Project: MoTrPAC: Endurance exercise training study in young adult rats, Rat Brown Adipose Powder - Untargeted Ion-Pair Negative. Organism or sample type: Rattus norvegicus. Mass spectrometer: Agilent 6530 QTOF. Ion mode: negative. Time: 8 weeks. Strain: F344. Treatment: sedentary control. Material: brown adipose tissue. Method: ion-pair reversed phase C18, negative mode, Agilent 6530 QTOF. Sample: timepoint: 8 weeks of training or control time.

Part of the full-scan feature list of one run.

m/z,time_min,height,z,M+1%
303.082,8.57,9.4e3,-,-
793.045,8.57,7.9e3,-,-
300.107,8.57,5.0e3,-,-
1073.156,8.57,4.8e3,2,79
1160.139,8.57,2.9e3,-,-
672.126,8.57,2.9e3,-,-
666.108,8.57,2.8e3,-,-
316.074,8.57,2.5e3,-,-
518.069,8.57,2.2e3,-,-
432.036,8.59,1.1e4,1,28
368.038,8.59,6.6e3,-,-
722.195,8.59,4.9e3,-,-
737.083,8.59,4.6e3,-,-
731.078,8.59,3.8e3,-,-
1086.150,8.59,3.1e3,-,-
375.133,8.59,2.5e3,-,-
1162.089,8.59,2.2e3,-,-
794.060,8.60,8.1e3,-,-
709.117,8.60,6.5e3,-,-
438.128,8.60,6.2e3,-,-
1163.105,8.60,4.5e3,1,52
1100.117,8.60,3.6e3,1,47
815.027,8.60,3.3e3,-,-
464.973,8.60,2.7e3,-,-
1169.122,8.62,5.4e3,1,41
1185.089,8.62,2.1e3,1,50
513.037,8.64,6.0e3,1,22
885.055,8.64,4.2e3,1,38
879.039,8.64,3.3e3,1,29
529.003,8.64,2.6e3,-,-
1025.219,8.64,2.3e3,-,-
530.959,8.64,2.1e3,-,-
411.040,8.65,4.5e3,1,28
678.157,8.65,4.1e3,1,22
532.043,8.65,2.8e3,-,-
1011.309,8.65,2.8e3,1,45
391.116,8.65,2.8e3,-,-
407.043,8.65,2.4e3,-,-
619.231,8.65,2.3e3,-,-
516.012,8.67,9.3e3,-,-
331.094,8.67,3.0e3,-,-
970.032,8.67,2.2e3,-,-
855.226,8.69,8.2e3,1,35
685.966,8.69,2.5e3,-,-
594.973,8.69,2.3e3,-,-
130.944,8.70,3.9e3,-,-
143.992,8.72,3.5e3,-,-
600.989,8.75,4.4e3,-,-
141.017,8.75,2.7e3,-,-
217.003,8.80,6.4e3,1,8
330.061,8.80,3.6e3,-,-
299.006,8.84,3.3e3,-,-
225.927,8.85,4.4e3,-,-
243.900,8.85,2.1e3,-,-
161.914,8.87,4.1e3,-,-
381.009,8.87,2.4e3,1,20
280.159,8.90,3.3e3,1,20
115.921,8.92,2.9e3,-,-
222.952,8.94,2.6e3,-,-
219.978,8.97,3.7e3,-,-
413.023,8.99,3.6e3,-,-
675.109,8.99,3.1e3,-,-
326.193,8.99,2.7e3,-,-
582.190,9.00,1.0e4,1,26
245.035,9.00,2.3e3,-,-
940.199,9.02,8.8e3,1,27
980.189,9.02,7.7e3,1,59
671.075,9.02,3.6e3,-,-
740.087,9.02,3.4e3,-,-
1002.171,9.02,3.1e3,-,-
677.090,9.02,2.8e3,-,-
657.109,9.02,2.7e3,1,26
667.065,9.05,7.6e3,1,27
917.220,9.05,3.4e3,1,65
652.172,9.05,3.4e3,1,48
1090.753,9.05,3.2e3,2,83
306.076,9.05,2.9e3,-,-
305.070,9.07,4.3e3,-,-
607.121,9.07,2.7e3,-,-
928.212,9.07,2.2e3,2,92
844.360,9.09,2.6e3,-,-
393.091,9.09,2.4e3,-,-
607.110,9.09,2.3e3,-,-
636.129,9.10,4.0e3,-,-
261.073,9.10,2.3e3,-,-
773.197,9.10,2.3e3,1,36
731.101,9.10,2.2e3,1,44
1007.240,9.12,1.1e4,1,49
1029.222,9.12,4.8e3,1,42
1194.786,9.12,4.3e3,2,109
1188.256,9.14,6.3e3,1,61
683.109,9.14,3.1e3,-,-
417.070,9.14,3.0e3,-,-
576.105,9.15,7.7e3,1,31
734.068,9.15,2.7e3,1,53
641.156,9.15,2.6e3,-,-
1097.253,9.15,2.3e3,1,80
279.010,9.17,5.0e3,-,-
625.161,9.17,3.6e3,1,30
397.037,9.17,2.6e3,-,-
